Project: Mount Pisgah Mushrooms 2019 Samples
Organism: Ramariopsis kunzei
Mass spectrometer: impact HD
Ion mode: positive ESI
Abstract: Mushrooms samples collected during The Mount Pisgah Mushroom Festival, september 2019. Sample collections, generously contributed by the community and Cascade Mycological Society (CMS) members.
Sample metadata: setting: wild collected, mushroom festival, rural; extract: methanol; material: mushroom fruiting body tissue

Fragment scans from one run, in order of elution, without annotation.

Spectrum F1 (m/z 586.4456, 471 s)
mz 123.0945 abund 6
mz 293.1988 abund 6
mz 302.2043 abund 6
mz 310.2267 abund 21
mz 330.2346 abund 11
mz 344.2482 abund 7
mz 447.2831 abund 6
mz 460.3353 abund 13
mz 474.3445 abund 6
mz 543.3799 abund 11
mz 558.4476 abund 11
mz 567.4284 abund 7
mz 569.4383 abund 6
mz 570.4409 abund 6
mz 583.4152 abund 117
mz 584.4210 abund 79
mz 584.4937 abund 22
mz 586.4459 abund 999

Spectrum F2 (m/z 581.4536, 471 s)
mz 135.0924 abund 55
mz 233.2129 abund 77
mz 251.2210 abund 52
mz 262.2388 abund 104
mz 263.2456 abund 57
mz 266.2754 abund 85
mz 278.2715 abund 224
mz 301.2024 abund 999
mz 302.2050 abund 227
mz 303.2160 abund 347
mz 326.2603 abund 81
mz 460.3474 abund 55
mz 511.3328 abund 56
mz 543.3748 abund 58
mz 578.4532 abund 87
mz 579.3970 abund 63
mz 579.4570 abund 99
mz 581.4484 abund 112

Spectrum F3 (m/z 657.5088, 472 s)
mz 91.0280 abund 29
mz 109.0756 abund 36
mz 111.0930 abund 27
mz 179.1245 abund 93
mz 209.1738 abund 49
mz 275.2236 abund 47
mz 285.2106 abund 27
mz 303.2218 abund 372
mz 304.2231 abund 102
mz 305.2358 abund 46
mz 319.2149 abund 39
mz 321.2277 abund 39
mz 337.2648 abund 73
mz 377.2601 abund 44
mz 379.2851 abund 30
mz 636.5128 abund 27
mz 655.4910 abund 55
mz 657.5082 abund 999

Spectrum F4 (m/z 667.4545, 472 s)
mz 135.0945 abund 9
mz 293.2012 abund 38
mz 294.2050 abund 14
mz 303.1534 abund 9
mz 317.1980 abund 11
mz 337.2685 abund 8
mz 406.3048 abund 9
mz 573.4776 abund 17
mz 602.5117 abund 11
mz 607.4274 abund 10
mz 611.4666 abund 13
mz 664.4541 abund 10
mz 664.4982 abund 16
mz 664.5438 abund 12
mz 664.5842 abund 12
mz 665.4475 abund 21
mz 665.4989 abund 25
mz 667.4547 abund 999

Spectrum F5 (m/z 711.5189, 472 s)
mz 293.1981 abund 120
mz 343.2139 abund 138
mz 375.2455 abund 53
mz 496.2737 abund 52
mz 551.3273 abund 53
mz 607.3920 abund 78
mz 608.3925 abund 56
mz 611.4648 abund 121
mz 615.5070 abund 92
mz 663.4473 abund 52
mz 667.4551 abund 166
mz 668.4625 abund 83
mz 679.4968 abund 210
mz 680.4968 abund 101
mz 695.5189 abund 136
mz 708.5095 abund 51
mz 709.5048 abund 51
mz 711.5212 abund 999

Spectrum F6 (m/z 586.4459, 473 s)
mz 310.2263 abund 10
mz 330.2321 abund 32
mz 447.2799 abund 8
mz 460.3374 abund 22
mz 461.3337 abund 8
mz 568.4386 abund 8
mz 583.4134 abund 191
mz 584.4171 abund 128
mz 584.4932 abund 25
mz 586.4464 abund 999

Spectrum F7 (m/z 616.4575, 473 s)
mz 556.4368 abund 51
mz 584.4296 abund 999
mz 585.4312 abund 379
mz 586.4384 abund 85
mz 616.4579 abund 354

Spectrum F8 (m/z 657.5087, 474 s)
mz 179.1238 abund 61
mz 293.1933 abund 39
mz 303.2213 abund 274
mz 304.2228 abund 64
mz 305.2300 abund 37
mz 319.2143 abund 102
mz 321.2347 abund 22
mz 337.2639 abund 42
mz 375.2415 abund 25
mz 377.2629 abund 36
mz 602.5101 abund 78
mz 603.5134 abund 29
mz 654.4799 abund 38
mz 654.5676 abund 28
mz 655.4335 abund 28
mz 655.4984 abund 67
mz 655.5715 abund 21
mz 657.5083 abund 999

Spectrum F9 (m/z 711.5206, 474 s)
mz 293.2041 abund 139
mz 343.2124 abund 203
mz 375.2427 abund 65
mz 431.2745 abund 91
mz 433.2996 abund 70
mz 495.2613 abund 65
mz 551.3264 abund 90
mz 595.4600 abund 115
mz 608.3963 abund 69
mz 611.4658 abund 130
mz 615.5062 abund 109
mz 679.4879 abund 187
mz 680.5013 abund 69
mz 695.5186 abund 203
mz 708.5123 abund 65
mz 709.4493 abund 82
mz 709.5607 abund 73
mz 711.5212 abund 999

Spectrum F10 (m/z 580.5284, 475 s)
mz 149.1113 abund 41
mz 233.2118 abund 48
mz 245.2121 abund 153
mz 262.2394 abund 999
mz 263.2430 abund 216
mz 280.2507 abund 131
mz 300.2793 abund 169
mz 366.3219 abund 45
mz 396.3374 abund 85
mz 544.5040 abund 43
mz 562.5178 abund 45
mz 578.4529 abund 46

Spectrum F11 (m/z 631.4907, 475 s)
mz 109.0780 abund 20
mz 115.0622 abund 51
mz 123.0934 abund 21
mz 163.1269 abund 24
mz 293.1982 abund 29
mz 304.2542 abund 20
mz 313.2646 abund 34
mz 319.2148 abund 103
mz 320.2195 abund 31
mz 322.2263 abund 32
mz 347.2097 abund 22
mz 349.2241 abund 20
mz 375.2378 abund 81
mz 376.2475 abund 41
mz 504.3615 abund 33
mz 628.4701 abund 322
mz 629.4700 abund 114
mz 631.4893 abund 999

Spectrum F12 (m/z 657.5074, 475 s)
mz 83.0593 abund 21
mz 131.0593 abund 35
mz 189.1097 abund 23
mz 195.0499 abund 18
mz 246.1563 abund 20
mz 303.2223 abund 47
mz 319.2152 abund 157
mz 320.2122 abund 21
mz 339.2759 abund 33
mz 375.2474 abund 80
mz 376.2440 abund 21
mz 602.5123 abund 221
mz 603.5100 abund 73
mz 654.4767 abund 34
mz 654.5650 abund 38
mz 655.4242 abund 35
mz 655.4976 abund 106
mz 657.5093 abund 999

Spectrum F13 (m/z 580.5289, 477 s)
mz 79.0259 abund 65
mz 95.0584 abund 40
mz 96.0572 abund 45
mz 121.0797 abund 53
mz 147.0958 abund 72
mz 245.2111 abund 85
mz 262.2397 abund 999
mz 263.2420 abund 193
mz 280.2522 abund 130
mz 300.2776 abund 121
mz 301.2809 abund 56
mz 378.3286 abund 58
mz 396.3387 abund 49
mz 511.3142 abund 42
mz 544.5087 abund 61
mz 578.4511 abund 112

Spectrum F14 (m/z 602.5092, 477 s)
mz 275.1924 abund 57
mz 292.2159 abund 82
mz 293.2006 abund 146
mz 294.2047 abund 57
mz 310.2234 abund 80
mz 320.2122 abund 82
mz 348.2399 abund 96
mz 400.3129 abund 104
mz 458.3242 abund 73
mz 476.3298 abund 110
mz 568.4314 abund 84
mz 570.4310 abund 93
mz 584.4343 abund 62
mz 599.4030 abund 82
mz 599.4588 abund 111
mz 600.4619 abund 217
mz 600.5250 abund 71
mz 602.5067 abund 999

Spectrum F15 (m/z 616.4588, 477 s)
mz 326.2599 abund 296
mz 327.2614 abund 118
mz 331.2341 abund 101
mz 333.1962 abund 98
mz 333.2337 abund 72
mz 344.2684 abund 83
mz 348.2442 abund 66
mz 370.2256 abund 118
mz 371.2269 abund 121
mz 488.3728 abund 121
mz 556.4333 abund 85
mz 564.4359 abund 67
mz 584.4304 abund 952
mz 585.4321 abund 516
mz 586.4379 abund 77
mz 613.4694 abund 440
mz 614.4792 abund 349
mz 616.4601 abund 999

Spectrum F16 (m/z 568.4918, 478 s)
mz 76.0109 abund 188
mz 97.0741 abund 82
mz 121.0782 abund 90
mz 135.0946 abund 137
mz 149.1105 abund 125
mz 232.1924 abund 107
mz 233.2120 abund 201
mz 251.2237 abund 165
mz 280.2546 abund 130
mz 282.2676 abund 77
mz 326.2588 abund 815
mz 327.2640 abund 143
mz 344.2694 abund 239
mz 406.3047 abund 999
mz 407.3057 abund 339
mz 424.3148 abund 149
mz 470.3611 abund 82
mz 566.4198 abund 87

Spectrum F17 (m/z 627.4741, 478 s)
mz 115.0630 abund 78
mz 116.0468 abund 23
mz 293.1974 abund 21
mz 333.2799 abund 21
mz 334.2292 abund 123
mz 335.2295 abund 24
mz 351.2919 abund 41
mz 352.2751 abund 29
mz 369.2996 abund 39
mz 566.4174 abund 19
mz 568.4409 abund 36
mz 584.4374 abund 21
mz 609.4737 abund 19
mz 610.4548 abund 24
mz 625.4195 abund 22
mz 625.4930 abund 51
mz 625.5340 abund 26
mz 627.4731 abund 999

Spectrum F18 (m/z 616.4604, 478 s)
mz 293.2018 abund 55
mz 322.2260 abund 102
mz 326.2626 abund 254
mz 327.2646 abund 78
mz 330.2346 abund 67
mz 333.1933 abund 135
mz 344.2748 abund 85
mz 348.2424 abund 95
mz 370.2254 abund 204
mz 371.2289 abund 123
mz 488.3678 abund 102
mz 516.3631 abund 57
mz 556.4402 abund 56
mz 584.4302 abund 999
mz 585.4355 abund 425
mz 586.4399 abund 82
mz 613.4639 abund 492
mz 614.4651 abund 227

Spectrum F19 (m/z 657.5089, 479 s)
mz 303.2274 abund 30
mz 317.1982 abund 58
mz 318.2024 abund 15
mz 319.2173 abund 28
mz 320.2198 abund 20
mz 373.2205 abund 28
mz 375.2424 abund 28
mz 377.2693 abund 18
mz 381.2990 abund 20
mz 521.4530 abund 21
mz 597.4608 abund 13
mz 623.4725 abund 15
mz 654.4926 abund 18
mz 654.5566 abund 31
mz 655.4500 abund 23
mz 655.4982 abund 47
mz 655.5621 abund 24
mz 657.5077 abund 999

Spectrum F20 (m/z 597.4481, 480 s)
mz 123.0949 abund 5
mz 233.2100 abund 5
mz 264.2535 abund 6
mz 282.2659 abund 11
mz 295.2112 abund 7
mz 308.2084 abund 7
mz 317.1989 abund 83
mz 318.2035 abund 26
mz 326.2596 abund 17
mz 327.2613 abund 11
mz 335.2156 abund 5
mz 341.1958 abund 6
mz 379.2517 abund 7
mz 568.4427 abund 8
mz 582.5406 abund 6
mz 594.4178 abund 6
mz 595.4133 abund 23
mz 597.4475 abund 999

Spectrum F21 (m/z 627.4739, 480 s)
mz 115.0615 abund 64
mz 293.1996 abund 24
mz 334.2279 abund 93
mz 335.2299 abund 38
mz 340.1880 abund 15
mz 351.2911 abund 45
mz 352.2799 abund 30
mz 369.3029 abund 35
mz 370.3071 abund 17
mz 472.3418 abund 19
mz 525.3708 abund 20
mz 526.3728 abund 17
mz 566.4189 abund 26
mz 567.4180 abund 21
mz 568.4307 abund 17
mz 610.4529 abund 26
mz 625.4651 abund 32
mz 627.4733 abund 999

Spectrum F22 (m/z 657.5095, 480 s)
mz 131.0582 abund 21
mz 303.2236 abund 19
mz 317.1968 abund 84
mz 327.2170 abund 15
mz 339.1833 abund 49
mz 341.2924 abund 14
mz 373.2291 abund 36
mz 377.2579 abund 14
mz 381.3113 abund 17
mz 399.3137 abund 14
mz 521.4547 abund 30
mz 597.4601 abund 23
mz 601.4814 abund 14
mz 623.4625 abund 62
mz 654.5156 abund 21
mz 654.5583 abund 15
mz 655.4860 abund 71
mz 657.5074 abund 999

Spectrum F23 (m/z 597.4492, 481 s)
mz 149.1119 abund 6
mz 277.2034 abund 7
mz 282.2661 abund 18
mz 300.2763 abund 7
mz 317.1983 abund 88
mz 318.2005 abund 23
mz 326.2564 abund 5
mz 582.5434 abund 13
mz 595.3980 abund 5
mz 597.4483 abund 999

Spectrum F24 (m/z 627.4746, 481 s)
mz 115.0626 abund 39
mz 170.1353 abund 13
mz 274.2028 abund 14
mz 334.2277 abund 97
mz 335.2307 abund 25
mz 339.1766 abund 16
mz 351.2909 abund 38
mz 369.3053 abund 19
mz 472.3413 abund 15
mz 557.3951 abund 18
mz 567.4213 abund 15
mz 568.4329 abund 28
mz 584.4388 abund 16
mz 610.4536 abund 29
mz 624.0420 abund 22
mz 624.4727 abund 22
mz 625.4937 abund 36
mz 627.4741 abund 999

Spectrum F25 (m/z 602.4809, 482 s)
mz 172.1136 abund 38
mz 254.2356 abund 32
mz 264.2560 abund 90
mz 282.2671 abund 179
mz 283.2701 abund 61
mz 292.2140 abund 32
mz 293.2001 abund 64
mz 294.2019 abund 29
mz 300.2766 abund 78
mz 310.2284 abund 102
mz 317.1987 abund 195
mz 318.2057 abund 40
mz 564.5332 abund 47
mz 582.5470 abund 136
mz 583.5535 abund 58
mz 599.4574 abund 401
mz 600.4564 abund 157
mz 602.4833 abund 999

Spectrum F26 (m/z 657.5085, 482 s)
mz 131.0603 abund 31
mz 303.2202 abund 59
mz 317.2005 abund 147
mz 318.2020 abund 39
mz 319.2128 abund 29
mz 339.1856 abund 58
mz 341.2987 abund 21
mz 373.2289 abund 90
mz 375.2123 abund 26
mz 596.4685 abund 26
mz 597.4523 abund 32
mz 598.4439 abund 24
mz 623.4596 abund 109
mz 624.4705 abund 45
mz 654.4839 abund 28
mz 654.5793 abund 32
mz 655.4947 abund 63
mz 657.5087 abund 999

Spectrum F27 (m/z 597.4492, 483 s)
mz 277.2063 abund 6
mz 317.1994 abund 77
mz 318.2016 abund 18
mz 582.5455 abund 7
mz 597.4486 abund 999

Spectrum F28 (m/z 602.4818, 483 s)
mz 154.1010 abund 25
mz 172.1159 abund 30
mz 282.2668 abund 53
mz 292.2139 abund 22
mz 293.2002 abund 24
mz 300.2793 abund 30
mz 310.2278 abund 24
mz 317.1974 abund 148
mz 318.2033 abund 59
mz 319.2118 abund 23
mz 325.2030 abund 21
mz 568.4333 abund 25
mz 569.4366 abund 20
mz 582.5429 abund 22
mz 599.4557 abund 362
mz 600.4591 abund 130
mz 600.5515 abund 18
mz 602.4822 abund 999

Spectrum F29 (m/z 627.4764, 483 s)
mz 115.0624 abund 128
mz 133.0742 abund 36
mz 317.1943 abund 50
mz 334.2291 abund 40
mz 335.2289 abund 40
mz 351.2945 abund 124
mz 353.2827 abund 35
mz 369.3044 abund 70
mz 560.4977 abund 48
mz 569.4359 abund 41
mz 610.4567 abund 57
mz 624.4689 abund 78
mz 624.5571 abund 44
mz 625.3021 abund 38
mz 625.4247 abund 69
mz 625.5076 abund 115
mz 625.5660 abund 34
mz 627.4794 abund 999

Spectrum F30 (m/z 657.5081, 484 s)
mz 303.2240 abund 32
mz 317.1984 abund 100
mz 318.1972 abund 21
mz 321.2269 abund 19
mz 339.1825 abund 23
mz 355.2165 abund 17
mz 373.2307 abund 41
mz 380.3035 abund 16
mz 590.5129 abund 24
mz 597.4478 abund 35
mz 601.4836 abund 22
mz 623.4620 abund 70
mz 624.4646 abund 20
mz 654.5073 abund 39
mz 654.5708 abund 41
mz 655.4926 abund 89
mz 655.5584 abund 35
mz 657.5072 abund 999

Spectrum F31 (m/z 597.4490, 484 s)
mz 81.0419 abund 9
mz 163.0884 abund 10
mz 277.2083 abund 13
mz 317.1983 abund 202
mz 318.2021 abund 26
mz 379.2549 abund 10
mz 486.3553 abund 13
mz 568.4352 abund 28
mz 595.3770 abund 17
mz 595.4694 abund 8
mz 597.4478 abund 999

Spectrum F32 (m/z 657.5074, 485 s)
mz 81.0435 abund 24
mz 179.1266 abund 25
mz 303.2204 abund 53
mz 317.1972 abund 161
mz 318.1989 abund 28
mz 321.2293 abund 45
mz 339.2802 abund 32
mz 373.2231 abund 32
mz 375.2087 abund 50
mz 381.2971 abund 35
mz 521.4509 abund 31
mz 592.5297 abund 49
mz 596.4670 abund 29
mz 596.5035 abund 46
mz 654.5187 abund 66
mz 655.4954 abund 51
mz 655.5611 abund 65
mz 657.5082 abund 999

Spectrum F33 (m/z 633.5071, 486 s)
mz 176.1008 abund 451
mz 271.1932 abund 236
mz 283.1914 abund 116
mz 285.2072 abund 174
mz 286.2141 abund 390
mz 287.2221 abund 105
mz 302.2117 abund 145
mz 321.1745 abund 122
mz 355.2151 abund 231
mz 389.2401 abund 331
mz 431.2909 abund 381
mz 432.2945 abund 163
mz 459.3197 abund 96
mz 527.3854 abund 175
mz 569.4315 abund 695
mz 570.4365 abund 369
mz 631.4785 abund 156
mz 633.5081 abund 999

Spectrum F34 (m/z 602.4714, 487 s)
mz 100.0132 abund 303
mz 126.1037 abund 272
mz 147.0941 abund 266
mz 172.1138 abund 999
mz 293.1956 abund 245
mz 310.2247 abund 248
mz 317.1953 abund 272
mz 318.1978 abund 220
mz 330.2337 abund 259
mz 431.2906 abund 251
mz 476.3353 abund 237
mz 502.3551 abund 283
mz 547.3638 abund 432
mz 568.4347 abund 477
mz 569.4337 abund 813
mz 570.4372 abund 228
mz 599.5089 abund 368
mz 600.4608 abund 705

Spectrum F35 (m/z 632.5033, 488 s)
mz 176.1007 abund 632
mz 187.0970 abund 125
mz 271.1898 abund 163
mz 285.2077 abund 200
mz 286.2166 abund 525
mz 302.2122 abund 294
mz 355.2155 abund 415
mz 389.2404 abund 408
mz 431.2876 abund 550
mz 432.2939 abund 271
mz 487.3537 abund 129
mz 527.3868 abund 222
mz 569.4325 abund 999
mz 570.4366 abund 305
mz 590.4502 abund 132
mz 629.4853 abund 311
mz 630.4785 abund 237
mz 632.5027 abund 398

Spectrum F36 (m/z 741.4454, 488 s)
mz 124.9156 abund 53
mz 142.9287 abund 64
mz 293.1989 abund 43
mz 317.1999 abund 29
mz 461.1985 abund 418
mz 462.2053 abund 67
mz 463.2078 abund 24
mz 599.5008 abund 69
mz 600.5067 abund 39
mz 637.4787 abund 110
mz 638.4827 abund 35
mz 639.5010 abund 37
mz 640.5025 abund 33
mz 738.4930 abund 29
mz 738.5886 abund 37
mz 739.4259 abund 27
mz 739.5484 abund 49
mz 741.4455 abund 999

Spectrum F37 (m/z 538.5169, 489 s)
mz 208.1896 abund 200
mz 236.2226 abund 68
mz 252.2543 abund 89
mz 264.2552 abund 999
mz 265.2589 abund 195
mz 282.2663 abund 196
mz 283.2709 abund 57

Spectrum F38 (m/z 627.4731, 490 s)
mz 115.0627 abund 79
mz 334.2282 abund 136
mz 335.2307 abund 37
mz 351.2939 abund 39
mz 352.2780 abund 18
mz 369.3064 abund 23
mz 472.3382 abund 20
mz 499.3570 abund 17
mz 527.3834 abund 28
mz 560.5029 abund 37
mz 561.5019 abund 25
mz 569.4389 abund 16
mz 584.4335 abund 19
mz 610.4438 abund 50
mz 611.4571 abund 21
mz 624.0400 abund 19
mz 625.4916 abund 17
mz 627.4729 abund 999

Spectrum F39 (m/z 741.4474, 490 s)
mz 124.9148 abund 72
mz 142.9265 abund 62
mz 263.2239 abund 39
mz 293.1936 abund 34
mz 337.2677 abund 27
mz 461.1975 abund 427
mz 462.2039 abund 68
mz 599.5056 abund 63
mz 600.4992 abund 40
mz 637.4779 abund 175
mz 638.4840 abund 63
mz 640.5100 abund 31
mz 720.5878 abund 27
mz 738.4929 abund 35
mz 738.5910 abund 34
mz 739.5261 abund 35
mz 739.5773 abund 33
mz 741.4480 abund 999

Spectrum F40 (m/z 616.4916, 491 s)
mz 95.0579 abund 96
mz 147.0573 abund 48
mz 271.1880 abund 51
mz 286.2175 abund 72
mz 287.2192 abund 117
mz 295.1558 abund 214
mz 322.2249 abund 120
mz 333.1953 abund 130
mz 348.2401 abund 58
mz 391.2574 abund 138
mz 433.3014 abund 51
mz 540.0085 abund 83
mz 599.5013 abund 102
mz 613.4330 abund 87
mz 613.4864 abund 154
mz 613.5712 abund 60
mz 614.4814 abund 178
mz 616.4905 abund 999

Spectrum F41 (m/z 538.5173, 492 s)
mz 179.1253 abund 56
mz 208.1901 abund 606
mz 209.1890 abund 81
mz 226.2025 abund 112
mz 252.2548 abund 64
mz 256.2528 abund 82
mz 264.2541 abund 999
mz 265.2588 abund 206
mz 282.2690 abund 551
mz 283.2708 abund 85
mz 294.1656 abund 59
mz 296.2360 abund 50
mz 299.2887 abund 56
mz 367.2045 abund 61
mz 406.2935 abund 60
mz 502.4943 abund 72
mz 504.5219 abund 53
mz 520.5015 abund 69

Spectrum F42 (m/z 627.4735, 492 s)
mz 115.0614 abund 24
mz 334.2297 abund 139
mz 335.2319 abund 38
mz 351.2920 abund 21
mz 472.3385 abund 16
mz 474.3717 abund 11
mz 498.3530 abund 18
mz 499.3851 abund 11
mz 527.3781 abund 12
mz 566.4218 abund 31
mz 567.4312 abund 13
mz 568.4315 abund 21
mz 569.4367 abund 14
mz 584.4329 abund 20
mz 610.4501 abund 67
mz 611.4437 abund 14
mz 624.0361 abund 11
mz 627.4736 abund 999

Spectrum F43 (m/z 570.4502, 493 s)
mz 147.0574 abund 13
mz 232.1944 abund 16
mz 262.2031 abund 14
mz 295.1592 abund 70
mz 296.1632 abund 21
mz 389.2393 abund 13
mz 391.2535 abund 21
mz 433.3048 abund 15
mz 454.3653 abund 22
mz 470.3591 abund 26
mz 471.3577 abund 15
mz 472.3734 abund 163
mz 473.3448 abund 13
mz 473.3808 abund 41
mz 552.4416 abund 41
mz 553.4406 abund 21
mz 568.4349 abund 99
mz 570.4507 abund 999

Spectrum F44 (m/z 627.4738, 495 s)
mz 115.0614 abund 82
mz 326.2611 abund 34
mz 330.2414 abund 34
mz 334.2300 abund 51
mz 344.2585 abund 28
mz 351.2906 abund 28
mz 352.2835 abund 41
mz 369.3018 abund 50
mz 472.3383 abund 32
mz 566.4154 abund 33
mz 568.4305 abund 35
mz 570.4559 abund 84
mz 584.4394 abund 38
mz 599.4593 abund 28
mz 610.4478 abund 58
mz 624.0403 abund 31
mz 625.5004 abund 59
mz 627.4722 abund 999

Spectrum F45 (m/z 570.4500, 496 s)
mz 253.1077 abund 11
mz 295.1573 abund 55
mz 296.1598 abund 15
mz 314.2356 abund 11
mz 349.2088 abund 10
mz 391.2581 abund 19
mz 402.3272 abund 10
mz 414.2944 abund 10
mz 433.3051 abund 17
mz 444.3792 abund 15
mz 454.3628 abund 34
mz 455.3643 abund 12
mz 470.3587 abund 12
mz 472.3739 abund 166
mz 473.3783 abund 50
mz 552.4374 abund 50
mz 553.4488 abund 22
mz 570.4501 abund 999

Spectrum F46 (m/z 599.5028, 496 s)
mz 79.0263 abund 60
mz 81.0415 abund 162
mz 91.0282 abund 128
mz 93.0437 abund 83
mz 95.0594 abund 253
mz 109.0776 abund 159
mz 119.0588 abund 56
mz 121.0786 abund 99
mz 123.0930 abund 116
mz 125.0731 abund 68
mz 133.0772 abund 85
mz 137.1112 abund 127
mz 149.1113 abund 80
mz 163.1271 abund 101
mz 175.1292 abund 97
mz 263.2240 abund 251
mz 570.4346 abund 58
mz 599.5030 abund 999

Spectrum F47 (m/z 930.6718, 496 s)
mz 293.1993 abund 69
mz 294.2040 abund 13
mz 350.2250 abund 13
mz 360.2508 abund 13
mz 498.3177 abund 17
mz 516.3378 abund 14
mz 604.4546 abund 19
mz 605.4587 abund 12
mz 630.4785 abund 16
mz 758.5651 abund 14
mz 786.5573 abund 19
mz 804.5730 abund 52
mz 805.5679 abund 24
mz 912.6588 abund 55
mz 913.6568 abund 30
mz 927.6557 abund 22
mz 928.6453 abund 17
mz 930.6733 abund 999

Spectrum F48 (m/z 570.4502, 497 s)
mz 295.1593 abund 26
mz 314.2389 abund 9
mz 391.2569 abund 10
mz 414.2956 abund 9
mz 433.3044 abund 8
mz 444.3794 abund 11
mz 454.3625 abund 34
mz 455.3683 abund 15
mz 470.3571 abund 10
mz 471.3673 abund 10
mz 472.3751 abund 174
mz 473.3790 abund 59
mz 474.3801 abund 13
mz 552.4392 abund 61
mz 553.4416 abund 19
mz 570.4501 abund 999

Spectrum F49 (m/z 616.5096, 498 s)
mz 253.1110 abund 174
mz 268.2509 abund 196
mz 271.1924 abund 195
mz 286.2179 abund 337
mz 287.2202 abund 144
mz 295.1561 abund 660
mz 331.2156 abund 128
mz 349.2105 abund 148
mz 391.2551 abund 510
mz 392.2606 abund 193
mz 433.3047 abund 999
mz 434.3074 abund 251
mz 447.3232 abund 124
mz 473.3364 abund 116
mz 529.4034 abund 149
mz 599.4982 abund 127
mz 613.4800 abund 548
mz 614.4823 abund 353

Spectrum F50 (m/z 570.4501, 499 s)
mz 314.2369 abund 8
mz 360.2796 abund 8
mz 414.2943 abund 8
mz 444.3783 abund 12
mz 454.3629 abund 42
mz 455.3694 abund 12
mz 470.3579 abund 13
mz 471.3653 abund 10
mz 472.3740 abund 187
mz 473.3782 abund 58
mz 474.3790 abund 11
mz 552.4393 abund 55
mz 553.4437 abund 20
mz 570.4500 abund 999

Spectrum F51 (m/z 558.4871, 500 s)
mz 151.0896 abund 7
mz 167.1308 abund 5
mz 276.2161 abund 6
mz 293.2017 abund 5
mz 294.2336 abund 25
mz 388.3577 abund 11
mz 402.3699 abund 6
mz 478.3601 abund 6
mz 540.4094 abund 6
mz 540.4736 abund 110
mz 541.4756 abund 57
mz 542.4812 abund 8
mz 558.4860 abund 999

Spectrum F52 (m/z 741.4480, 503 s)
mz 124.9136 abund 71
mz 142.9263 abund 57
mz 461.1985 abund 416
mz 462.2041 abund 119
mz 599.5039 abund 30
mz 696.5131 abund 21
mz 739.5195 abund 22
mz 739.5645 abund 19
mz 741.4460 abund 999

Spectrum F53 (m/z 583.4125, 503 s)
mz 107.0599 abund 18
mz 109.0795 abund 24
mz 208.1881 abund 41
mz 209.0633 abund 18
mz 265.2360 abund 24
mz 282.2681 abund 58
mz 299.2944 abund 26
mz 300.2802 abund 61
mz 511.3135 abund 36
mz 512.3221 abund 18
mz 539.3628 abund 23
mz 554.4494 abund 16
mz 566.5547 abund 36
mz 567.5474 abund 25
mz 580.3824 abund 17
mz 580.4161 abund 23
mz 581.3991 abund 94
mz 583.4138 abund 999

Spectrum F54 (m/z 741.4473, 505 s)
mz 124.9138 abund 29
mz 142.9271 abund 44
mz 293.2052 abund 18
mz 461.1992 abund 421
mz 462.2019 abund 97
mz 463.2083 abund 21
mz 599.5029 abund 31
mz 696.5217 abund 47
mz 697.5251 abund 28
mz 741.4470 abund 999

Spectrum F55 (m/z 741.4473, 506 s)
mz 124.9143 abund 57
mz 142.9262 abund 49
mz 293.2021 abund 20
mz 461.1997 abund 398
mz 462.2061 abund 72
mz 599.5019 abund 30
mz 741.4468 abund 999

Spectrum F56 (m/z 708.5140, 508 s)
mz 439.1976 abund 109
mz 495.2631 abund 704
mz 496.2672 abund 234
mz 497.2689 abund 49
mz 551.3271 abund 999
mz 552.3294 abund 308
mz 553.3345 abund 89
mz 607.3910 abund 871
mz 608.3945 abund 395
mz 609.3975 abund 111
mz 663.4548 abund 796
mz 664.4581 abund 342
mz 665.4619 abund 79

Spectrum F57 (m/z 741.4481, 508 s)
mz 124.9142 abund 48
mz 142.9267 abund 65
mz 461.1988 abund 450
mz 462.2021 abund 82
mz 599.5025 abund 21
mz 738.5728 abund 21
mz 741.4475 abund 999

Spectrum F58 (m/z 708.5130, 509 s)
mz 439.1982 abund 149
mz 495.2628 abund 817
mz 496.2667 abund 248
mz 497.2712 abund 42
mz 551.3284 abund 998
mz 552.3301 abund 382
mz 553.3347 abund 72
mz 607.3919 abund 999
mz 608.3950 abund 430
mz 609.3981 abund 93
mz 663.4548 abund 807
mz 664.4589 abund 414
mz 665.4609 abund 93

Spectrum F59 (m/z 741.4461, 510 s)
mz 124.9149 abund 46
mz 142.9265 abund 67
mz 461.2000 abund 355
mz 462.2013 abund 78
mz 463.2096 abund 18
mz 599.5051 abund 30
mz 685.4312 abund 28
mz 741.4473 abund 999

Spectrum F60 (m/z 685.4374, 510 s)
mz 547.4686 abund 9
mz 685.4363 abund 999

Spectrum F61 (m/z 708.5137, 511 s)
mz 439.1983 abund 126
mz 495.2623 abund 756
mz 496.2669 abund 277
mz 551.3262 abund 999
mz 552.3292 abund 360
mz 553.3350 abund 57
mz 607.3905 abund 921
mz 608.3942 abund 410
mz 609.3978 abund 77
mz 663.4536 abund 832
mz 664.4587 abund 381
mz 665.4604 abund 88

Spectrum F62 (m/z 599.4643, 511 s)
mz 109.0755 abund 5
mz 263.2218 abund 5
mz 295.2155 abund 5
mz 317.1999 abund 64
mz 318.2000 abund 16
mz 326.2579 abund 6
mz 568.4360 abund 22
mz 569.4393 abund 8
mz 599.4636 abund 999

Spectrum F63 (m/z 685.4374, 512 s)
mz 547.4698 abund 8
mz 685.4373 abund 999

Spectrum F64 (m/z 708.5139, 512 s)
mz 439.1975 abund 142
mz 495.2638 abund 712
mz 496.2650 abund 253
mz 497.2673 abund 63
mz 551.3274 abund 999
mz 552.3303 abund 368
mz 553.3339 abund 69
mz 607.3906 abund 972
mz 608.3953 abund 417
mz 609.3964 abund 86
mz 663.4551 abund 718
mz 664.4575 abund 378
mz 665.4591 abund 70

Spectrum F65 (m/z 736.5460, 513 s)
mz 74.0678 abund 373
mz 124.9167 abund 94
mz 142.9255 abund 162
mz 293.1978 abund 335
mz 294.2056 abund 84
mz 321.2284 abund 54
mz 359.2525 abund 51
mz 461.2016 abund 999
mz 462.1981 abund 83
mz 639.4878 abund 95
mz 665.4589 abund 79
mz 716.5294 abund 74
mz 720.5833 abund 72
mz 733.4529 abund 65
mz 733.5630 abund 218
mz 734.4751 abund 52
mz 734.5408 abund 182
mz 736.5543 abund 205

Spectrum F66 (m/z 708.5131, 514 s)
mz 163.9900 abund 75
mz 431.2711 abund 118
mz 439.1959 abund 165
mz 495.2624 abund 943
mz 496.2662 abund 338
mz 497.2713 abund 71
mz 551.3287 abund 999
mz 552.3289 abund 381
mz 553.3309 abund 66
mz 569.4557 abund 94
mz 607.3927 abund 927
mz 608.3951 abund 281
mz 609.3957 abund 86
mz 663.4556 abund 629
mz 664.4586 abund 212
mz 665.4541 abund 66
mz 705.5465 abund 68
mz 708.5121 abund 60

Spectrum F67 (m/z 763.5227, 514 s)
mz 97.0500 abund 46
mz 101.0455 abund 999
mz 102.1024 abund 178
mz 293.1979 abund 116
mz 294.2025 abund 41
mz 351.2452 abund 43
mz 424.3081 abund 50
mz 456.3466 abund 59
mz 461.2041 abund 73
mz 742.5583 abund 57
mz 743.5625 abund 65
mz 744.5839 abund 68
mz 760.5947 abund 92
mz 761.4766 abund 62
mz 761.5707 abund 117
mz 761.6074 abund 159
mz 763.5322 abund 161

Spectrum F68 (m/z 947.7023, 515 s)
mz 293.2031 abund 20
mz 317.1944 abund 33
mz 635.4678 abund 54
mz 637.4880 abund 18
mz 651.4531 abund 21
mz 652.4661 abund 19
mz 653.4755 abund 31
mz 654.4841 abund 32
mz 667.4421 abund 57
mz 668.4583 abund 15
mz 926.6463 abund 16
mz 927.6785 abund 16
mz 943.7158 abund 26
mz 944.6284 abund 15
mz 944.7157 abund 29
mz 945.6837 abund 68
mz 945.7256 abund 51
mz 947.7018 abund 999

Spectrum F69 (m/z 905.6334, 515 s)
mz 251.1625 abund 22
mz 310.2304 abund 15
mz 315.1836 abund 159
mz 316.1884 abund 20
mz 592.4532 abund 17
mz 599.5092 abund 19
mz 609.4314 abund 20
mz 613.4208 abund 51
mz 629.4167 abund 150
mz 630.4227 abund 38
mz 741.4488 abund 106
mz 742.4580 abund 23
mz 902.6562 abund 18
mz 903.6221 abund 42
mz 903.6722 abund 27
mz 905.6338 abund 999

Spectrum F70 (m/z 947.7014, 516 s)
mz 176.1364 abund 15
mz 293.2010 abund 17
mz 317.1974 abund 39
mz 333.1896 abund 15
mz 335.2044 abund 23
mz 599.5017 abund 18
mz 635.4672 abund 37
mz 636.4518 abund 27
mz 653.4776 abund 58
mz 667.4409 abund 28
mz 668.4664 abund 15
mz 926.6452 abund 39
mz 927.6403 abund 19
mz 930.6992 abund 15
mz 944.7187 abund 17
mz 945.6928 abund 163
mz 947.7004 abund 999

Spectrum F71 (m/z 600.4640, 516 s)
mz 123.0932 abund 65
mz 124.0637 abund 36
mz 133.0777 abund 39
mz 263.2206 abund 66
mz 293.2057 abund 48
mz 317.1992 abund 525
mz 318.2047 abund 87
mz 319.2115 abund 31
mz 319.2555 abund 38
mz 400.3165 abund 70
mz 401.3221 abund 76
mz 568.4355 abund 522
mz 569.4395 abund 144
mz 570.4391 abund 83
mz 597.3835 abund 46
mz 598.4017 abund 58
mz 600.4642 abund 999

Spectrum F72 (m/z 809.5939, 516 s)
mz 197.0643 abund 86
mz 263.2149 abund 61
mz 461.2017 abund 256
mz 462.2079 abund 93
mz 501.1946 abund 91
mz 529.3522 abund 134
mz 530.3521 abund 60
mz 599.5079 abund 66
mz 621.4838 abund 80
mz 763.4303 abund 887
mz 764.4344 abund 542
mz 765.4404 abund 135
mz 766.4364 abund 55
mz 806.5456 abund 64
mz 807.5200 abund 83
mz 807.5883 abund 120
mz 809.5900 abund 999

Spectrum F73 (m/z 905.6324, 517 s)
mz 293.1964 abund 68
mz 315.1826 abund 121
mz 316.1872 abund 69
mz 395.3268 abund 32
mz 591.4300 abund 38
mz 592.2430 abund 28
mz 592.4459 abund 30
mz 607.4152 abund 27
mz 613.4164 abund 28
mz 629.4208 abund 213
mz 630.4207 abund 76
mz 653.4312 abund 29
mz 741.4355 abund 77
mz 902.6345 abund 41
mz 903.6359 abund 50
mz 905.6354 abund 999

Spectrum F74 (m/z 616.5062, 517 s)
mz 125.1085 abund 186
mz 253.1064 abund 230
mz 267.1277 abund 159
mz 271.1957 abund 161
mz 285.2079 abund 175
mz 286.2198 abund 408
mz 294.1493 abund 143
mz 295.1579 abund 684
mz 296.1629 abund 176
mz 309.1783 abund 175
mz 336.3140 abund 142
mz 349.2043 abund 195
mz 353.3432 abund 248
mz 391.2563 abund 867
mz 392.2595 abund 231
mz 433.3057 abund 999
mz 434.3112 abund 328
mz 616.5004 abund 709
